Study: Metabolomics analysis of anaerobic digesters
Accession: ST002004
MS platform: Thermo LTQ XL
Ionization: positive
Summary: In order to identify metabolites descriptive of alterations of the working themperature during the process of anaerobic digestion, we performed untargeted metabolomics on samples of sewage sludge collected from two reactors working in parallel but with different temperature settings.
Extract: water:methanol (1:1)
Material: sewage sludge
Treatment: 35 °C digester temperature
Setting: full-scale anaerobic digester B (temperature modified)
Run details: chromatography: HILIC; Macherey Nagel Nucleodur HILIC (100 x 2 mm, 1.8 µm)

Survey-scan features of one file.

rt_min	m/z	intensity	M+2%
13.66	166.114	2.3e4	-
13.66	150.094	2.2e4	-
13.66	141.113	1.1e4	-
13.66	683.429	9.1e3	-
13.68	211.505	1.1e4	-
13.68	77.004	1.0e4	-
13.68	202.994	8.7e3	-
13.69	130.058	9.7e3	-
13.71	325.073	3.9e4	-
13.71	683.181	1.2e4	-
13.71	243.287	1.1e4	-
13.71	315.964	1.0e4	-
13.72	123.091	2.0e5	-
13.72	59.059	1.8e4	-
13.72	200.028	1.7e4	-
13.72	176.996	1.6e4	-
13.72	672.173	1.3e4	-
13.74	268.097	4.5e4	-
13.74	326.067	3.1e4	-
13.74	158.984	1.6e4	-
13.74	82.026	1.6e4	-
13.74	324.061	1.1e4	-
13.74	90.526	9.8e3	-
13.75	164.105	6.4e4	-
13.75	262.042	1.2e4	-
13.75	402.046	9.5e3	-
13.77	158.996	2.2e5	-
13.77	75.099	1.1e4	-
13.77	138.938	8.5e3	-
13.78	246.206	2.3e4	-
13.78	260.196	1.1e4	-
13.80	98.975	2.0e4	-
13.80	170.128	1.7e4	-
13.80	124.095	1.5e4	-
13.80	286.098	1.0e4	-
13.80	474.975	8.6e3	-
13.81	200.018	2.2e4	-
13.81	286.126	1.1e4	-
13.81	358.012	9.5e3	-
13.81	172.152	8.6e3	-
13.82	222.151	1.4e4	-
13.82	60.045	9.7e3	-
13.84	166.106	3.4e5	-
13.84	683.432	1.3e4	-
13.84	193.143	1.2e4	-
13.84	298.994	8.8e3	-
13.85	200.996	5.0e4	-
13.85	200.019	2.2e4	-
13.85	239.106	1.8e4	-
13.85	672.175	1.5e4	-
13.85	317.988	1.2e4	-
13.85	256.951	9.6e3	-
13.87	325.069	2.4e4	-
13.87	194.734	9.3e3	-
13.88	158.012	1.1e5	-
13.88	164.099	2.2e4	-
13.91	286.101	1.3e4	-
13.93	166.106	3.3e5	-
13.93	146.093	3.0e4	-
13.93	98.975	2.2e4	-
13.93	288.117	2.2e4	-
13.93	146.980	1.5e4	-
13.93	671.922	1.3e4	-
13.93	143.994	9.7e3	-
13.94	81.987	3.4e4	-
13.94	211.505	1.3e4	-
13.94	357.989	9.3e3	-
13.94	192.544	9.1e3	-
13.97	253.939	1.7e4	-
13.97	159.970	1.5e4	-
13.97	198.950	1.3e4	-
13.97	139.987	1.2e4	-
13.97	683.181	1.1e4	-
13.97	139.990	9.7e3	-
13.99	164.118	3.2e4	-
13.99	196.917	2.5e4	-
14.00	286.120	3.0e4	-
14.00	114.091	2.4e4	-
14.00	402.047	1.1e4	-
14.02	164.121	2.0e4	-
14.02	141.113	9.9e3	-
14.03	305.087	2.0e4	-
14.03	168.122	1.7e4	-
14.03	199.180	1.6e4	-
14.05	705.195	1.5e4	-
14.05	164.094	1.4e4	-
14.06	278.921	1.3e4	-
14.06	200.004	9.6e3	-
14.06	192.544	9.1e3	-
14.08	200.042	1.0e4	-
14.11	164.140	2.3e4	-
14.11	158.985	1.9e4	-
14.11	286.130	8.9e3	-
14.11	237.979	8.4e3	-
14.12	164.079	2.6e4	-
14.12	105.042	2.3e4	-
14.12	294.929	1.2e4	-
14.14	310.092	2.5e4	-
14.14	192.052	1.3e4	-
14.15	716.201	1.5e4	-
